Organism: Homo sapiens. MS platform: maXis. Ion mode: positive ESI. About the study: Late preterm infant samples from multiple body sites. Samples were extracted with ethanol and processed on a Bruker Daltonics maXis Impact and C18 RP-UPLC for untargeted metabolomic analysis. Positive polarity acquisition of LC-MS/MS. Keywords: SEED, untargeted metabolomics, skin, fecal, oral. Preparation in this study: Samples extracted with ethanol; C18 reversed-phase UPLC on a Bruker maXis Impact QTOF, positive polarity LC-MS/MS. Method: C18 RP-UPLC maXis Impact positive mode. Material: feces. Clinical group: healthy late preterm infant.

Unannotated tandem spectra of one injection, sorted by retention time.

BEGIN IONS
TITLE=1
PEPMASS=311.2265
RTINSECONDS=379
149.061 999
105.036 492
293.214 431
294.220 129
215.024 77
95.086 44
99.081 41
275.200 38
END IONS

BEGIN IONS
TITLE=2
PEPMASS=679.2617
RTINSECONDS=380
365.141 999
337.110 477
366.143 260
338.114 100
367.147 38
END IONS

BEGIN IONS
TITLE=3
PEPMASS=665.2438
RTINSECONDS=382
351.125 999
337.110 684
352.128 195
338.113 131
371.212 66
367.187 55
407.064 31
339.111 31
229.081 27
337.047 26
622.035 26
369.202 25
END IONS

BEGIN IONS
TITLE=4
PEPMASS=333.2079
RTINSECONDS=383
149.061 999
105.035 349
150.065 107
215.024 75
197.012 43
149.018 39
179.004 35
131.001 24
END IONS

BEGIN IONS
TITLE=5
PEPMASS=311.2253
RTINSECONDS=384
149.062 999
105.035 386
193.124 241
179.006 47
123.047 45
194.130 44
105.072 39
149.012 38
107.087 37
121.103 37
151.112 37
215.026 35
105.015 34
167.023 34
179.108 31
285.073 29
END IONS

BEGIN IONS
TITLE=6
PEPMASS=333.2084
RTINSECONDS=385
149.062 999
105.035 333
150.065 111
215.026 79
333.211 71
261.104 47
197.013 41
243.096 36
317.180 30
106.040 28
285.066 23
77.040 22
151.009 22
149.014 21
END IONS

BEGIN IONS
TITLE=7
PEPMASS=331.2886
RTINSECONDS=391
149.061 999
105.035 389
150.065 124
245.231 49
161.137 47
119.086 45
97.103 44
109.102 42
133.103 42
215.023 40
95.087 34
123.116 31
107.085 31
83.087 30
263.240 30
81.071 29
135.119 27
121.106 26
163.150 26
106.037 25
189.167 23
91.056 23
147.119 21
167.143 21
END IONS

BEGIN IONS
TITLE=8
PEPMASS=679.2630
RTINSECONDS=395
337.109 999
365.141 683
338.113 195
366.145 145
339.114 29
353.204 21
END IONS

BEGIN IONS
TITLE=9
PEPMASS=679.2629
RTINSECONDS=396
337.109 999
365.141 725
338.113 192
366.145 175
339.116 25
367.148 24
END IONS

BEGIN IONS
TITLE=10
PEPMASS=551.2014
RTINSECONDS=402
149.062 999
337.118 199
338.114 171
150.068 160
475.212 149
105.035 109
193.091 83
339.124 39
493.228 36
401.165 35
END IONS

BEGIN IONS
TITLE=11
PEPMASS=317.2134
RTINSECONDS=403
149.062 999
105.035 330
150.065 115
106.038 34
END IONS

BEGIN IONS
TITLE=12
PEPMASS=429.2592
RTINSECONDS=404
355.222 999
337.211 714
215.025 191
338.213 184
105.034 177
356.224 164
197.015 124
319.199 102
163.079 92
357.231 57
427.104 57
373.229 53
399.114 53
149.063 43
END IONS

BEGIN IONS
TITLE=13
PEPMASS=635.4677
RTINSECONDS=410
355.221 999
337.209 308
356.224 215
373.230 105
338.213 105
337.109 98
261.103 56
635.459 49
365.140 39
338.113 35
319.199 30
374.235 30
357.222 30
378.240 24
END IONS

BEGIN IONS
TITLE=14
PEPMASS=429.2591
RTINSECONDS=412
337.210 999
355.220 528
165.094 165
356.222 113
338.211 110
215.023 95
197.016 89
261.103 80
105.036 79
149.062 64
319.201 64
353.176 61
163.080 59
407.060 56
166.099 51
164.086 49
282.091 44
427.310 44
END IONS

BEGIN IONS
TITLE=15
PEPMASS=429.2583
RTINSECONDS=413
337.210 999
355.221 545
338.213 210
319.201 188
353.188 140
120.082 129
105.034 106
356.225 100
427.309 96
215.025 88
165.091 88
197.014 85
166.088 70
261.107 63
339.213 62
407.064 47
END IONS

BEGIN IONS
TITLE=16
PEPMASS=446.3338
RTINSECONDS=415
120.082 999
166.088 869
401.171 123
437.197 108
121.087 106
419.185 99
215.025 86
167.092 66
103.056 61
131.050 61
121.107 56
407.055 51
443.350 46
337.212 43
353.184 43
END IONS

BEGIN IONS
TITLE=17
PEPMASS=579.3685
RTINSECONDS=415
133.088 999
89.062 499
177.115 472
337.109 358
247.206 349
451.240 347
407.209 311
366.146 292
337.210 230
365.147 221
121.068 217
144.077 217
363.179 211
291.233 203
221.148 184
495.268 179
188.107 167
484.281 156
408.212 144
261.115 138
166.093 125
207.062 118
165.095 115
210.120 113
479.260 113
407.062 112
END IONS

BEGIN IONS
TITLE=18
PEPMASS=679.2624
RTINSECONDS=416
365.141 999
337.109 494
366.145 232
338.112 103
367.148 30
247.209 29
339.113 27
133.086 24
89.061 23
144.079 22
END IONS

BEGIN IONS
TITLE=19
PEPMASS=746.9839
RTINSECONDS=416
133.088 999
247.209 734
177.114 608
89.061 549
291.236 517
166.093 324
144.079 304
221.143 262
451.238 240
407.212 217
188.108 211
165.093 180
87.045 150
210.122 146
121.068 143
495.266 140
85.104 134
117.093 109
124.081 108
155.102 96
452.236 89
149.098 85
408.217 80
434.328 75
450.295 75
199.129 72
317.257 72
134.090 70
175.100 68
248.211 66
283.177 65
131.075 64
147.080 62
738.464 61
365.137 58
292.235 57
END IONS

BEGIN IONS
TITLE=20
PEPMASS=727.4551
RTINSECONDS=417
727.450 999
133.087 113
247.209 83
177.114 67
291.235 64
89.061 61
724.440 56
724.949 50
144.078 46
166.093 45
725.454 41
121.066 39
451.237 37
188.107 36
407.211 28
87.046 25
165.093 25
147.082 24
495.261 23
210.122 18
725.947 17
175.101 17
102.070 16
124.083 16
221.142 14
289.193 14
248.212 12
254.150 12
292.238 12
363.182 11
189.107 11
452.246 11
149.097 10
232.134 10
539.291 10
85.102 10
END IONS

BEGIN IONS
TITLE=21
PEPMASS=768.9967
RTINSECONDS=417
133.087 999
291.236 641
247.210 588
177.115 501
89.062 485
144.079 388
768.988 260
166.094 228
221.142 225
451.236 200
165.093 196
407.214 193
273.227 178
85.103 153
102.070 149
121.067 145
155.100 131
175.099 125
147.084 121
248.212 114
337.109 114
131.073 112
210.121 111
117.091 109
495.257 104
679.278 98
452.242 98
188.105 96
765.507 82
178.116 81
232.135 79
408.207 76
87.046 75
335.264 75
363.188 74
164.106 68
END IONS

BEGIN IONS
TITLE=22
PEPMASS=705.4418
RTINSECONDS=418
705.437 999
365.142 164
133.087 125
702.429 72
702.926 66
247.210 66
291.237 64
89.061 60
177.115 60
166.093 51
407.066 49
144.079 46
451.241 38
366.146 36
121.066 35
495.264 34
407.210 30
703.431 26
188.106 25
221.141 22
703.941 20
124.082 19
165.094 19
210.121 17
363.187 17
248.217 16
292.238 16
337.110 16
409.057 15
147.082 15
149.096 14
163.111 12
85.104 12
539.292 11
102.071 11
END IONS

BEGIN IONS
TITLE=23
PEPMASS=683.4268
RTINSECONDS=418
683.422 999
366.145 153
365.141 146
133.087 95
337.109 79
680.414 69
247.209 63
680.919 58
89.061 57
291.236 56
338.112 53
166.094 38
144.079 37
451.235 36
177.114 36
681.417 36
367.147 34
121.067 31
407.210 28
165.093 24
681.920 18
495.264 17
147.084 17
221.141 16
85.102 16
539.286 16
339.116 14
124.084 14
175.100 13
102.068 12
363.186 11
248.213 11
210.122 10
617.881 10
188.106 8
END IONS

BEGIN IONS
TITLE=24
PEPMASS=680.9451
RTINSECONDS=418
365.142 999
337.111 581
366.146 224
133.088 122
247.208 94
89.061 90
338.113 88
177.115 79
291.237 71
166.092 54
451.238 48
144.080 46
121.067 44
367.149 41
188.105 28
221.142 27
165.094 27
407.208 26
147.082 25
124.083 23
495.260 23
END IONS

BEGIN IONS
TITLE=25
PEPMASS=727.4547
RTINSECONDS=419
727.450 999
133.087 177
247.210 80
724.441 80
724.946 59
407.207 54
291.238 52
177.113 49
89.061 45
725.450 45
144.079 45
451.233 42
495.268 35
121.066 34
408.213 30
434.082 29
435.091 27
166.089 22
210.122 21
661.408 20
147.082 19
188.107 19
669.391 19
407.058 18
248.212 17
117.095 17
131.068 17
363.176 17
273.229 16
337.110 16
221.144 15
102.071 15
165.095 15
211.129 15
355.236 14
661.908 13
END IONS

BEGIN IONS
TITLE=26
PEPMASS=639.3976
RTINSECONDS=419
639.395 999
636.387 114
133.088 84
636.888 70
89.062 62
247.209 56
177.115 39
121.066 37
144.079 35
291.235 33
451.240 28
637.389 24
407.211 24
495.265 22
248.213 20
165.093 18
124.084 16
166.093 15
147.082 14
102.071 13
149.098 13
337.110 12
221.143 11
363.184 10
188.108 10
232.137 9
407.069 9
71.089 9
596.333 9
637.896 9
85.105 8
277.098 8
END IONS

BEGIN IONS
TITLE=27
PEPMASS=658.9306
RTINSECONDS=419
133.088 999
177.116 618
247.209 517
291.237 492
89.062 334
166.092 333
451.238 282
144.079 281
221.141 240
121.066 210
365.140 200
337.108 178
165.094 158
135.083 154
146.098 152
155.103 152
188.107 141
495.268 137
147.083 136
102.070 131
149.100 126
363.181 125
131.071 122
209.120 104
191.110 95
657.408 94
407.212 92
87.047 86
407.058 86
END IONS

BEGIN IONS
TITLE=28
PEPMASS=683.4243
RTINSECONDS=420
683.422 999
366.145 291
365.141 276
337.109 156
338.113 140
680.411 114
133.088 96
680.918 80
367.147 68
89.062 59
177.115 55
339.115 45
247.208 40
291.234 35
144.079 33
166.093 33
165.092 32
495.269 30
681.413 25
221.139 25
188.106 24
407.212 24
121.067 22
210.118 21
451.240 21
248.216 19
149.098 18
147.085 17
80.057 15
617.391 14
85.103 14
539.284 11
135.081 11
END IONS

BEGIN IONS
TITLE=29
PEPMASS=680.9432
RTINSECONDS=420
365.142 999
337.109 542
366.146 210
338.112 114
133.088 77
177.116 43
247.209 42
89.061 40
144.079 38
291.237 35
367.152 28
451.235 26
678.466 22
166.092 20
407.210 20
END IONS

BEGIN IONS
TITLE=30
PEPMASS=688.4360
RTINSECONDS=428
688.431 999
133.085 160
89.060 86
685.421 67
685.926 59
144.075 49
177.112 47
333.191 40
124.080 37
166.092 31
686.425 29
210.119 27
337.100 26
371.213 22
221.140 20
188.105 19
289.159 18
377.219 18
653.336 17
131.070 17
117.089 16
375.206 16
622.902 15
END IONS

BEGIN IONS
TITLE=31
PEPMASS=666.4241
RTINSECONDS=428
666.419 999
663.465 248
133.087 84
664.473 74
144.075 55
663.910 53
177.111 47
89.060 47
333.189 41
166.091 38
664.417 34
337.105 26
289.161 23
365.140 23
184.073 22
124.082 20
377.212 20
463.248 13
663.351 13
283.172 12
221.137 12
375.203 12
131.072 12
419.222 11
290.169 10
178.113 10
334.197 10
END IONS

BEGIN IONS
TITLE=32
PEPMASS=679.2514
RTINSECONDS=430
365.135 999
337.104 467
366.138 237
345.236 105
338.109 97
677.441 61
357.230 42
339.218 29
367.144 23
END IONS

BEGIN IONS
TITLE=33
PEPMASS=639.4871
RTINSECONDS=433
357.231 999
375.241 579
339.220 521
639.489 298
358.235 209
337.104 131
376.246 126
340.224 98
321.211 57
359.233 26
338.108 25
377.248 22
END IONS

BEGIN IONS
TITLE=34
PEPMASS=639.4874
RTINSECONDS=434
357.231 999
339.221 565
375.241 555
639.486 267
358.233 209
337.104 204
340.223 119
376.244 118
321.209 68
338.106 42
89.059 32
359.240 27
133.087 26
637.361 22
380.242 20
END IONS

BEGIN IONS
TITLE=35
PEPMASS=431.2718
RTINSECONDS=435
339.221 999
357.230 548
429.319 521
428.275 274
355.193 271
428.775 250
375.241 181
340.226 127
358.234 127
321.212 106
215.021 91
353.184 81
341.225 69
89.059 64
407.055 64
337.184 55
197.014 52
356.192 51
322.210 50
285.059 49
105.033 47
149.057 45
251.081 44
376.251 43
133.083 39
END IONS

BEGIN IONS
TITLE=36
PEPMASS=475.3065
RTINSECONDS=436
473.343 999
475.306 870
472.296 179
472.798 98
133.084 74
357.232 55
89.059 41
450.284 37
177.113 34
337.112 29
473.797 27
144.078 26
85.099 25
285.064 23
339.217 23
END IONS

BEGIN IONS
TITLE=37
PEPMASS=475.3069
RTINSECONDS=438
475.307 999
473.346 533
472.300 310
472.799 247
105.033 61
215.019 53
177.118 42
END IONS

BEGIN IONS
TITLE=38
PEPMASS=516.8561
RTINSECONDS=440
133.085 999
89.059 931
333.188 778
177.115 678
178.112 479
285.063 479
144.076 457
233.075 452
149.062 434
337.107 375
289.167 371
117.090 343
END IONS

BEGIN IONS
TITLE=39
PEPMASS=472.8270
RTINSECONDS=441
89.061 999
133.088 913
177.110 899
215.024 506
197.010 402
144.078 372
102.069 363
166.088 354
85.100 350
333.186 333
470.322 329
END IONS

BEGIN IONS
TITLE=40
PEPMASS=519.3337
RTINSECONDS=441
517.371 999
519.332 765
516.828 90
516.326 84
133.086 59
177.111 47
89.059 27
517.253 23
144.075 21
117.090 21
END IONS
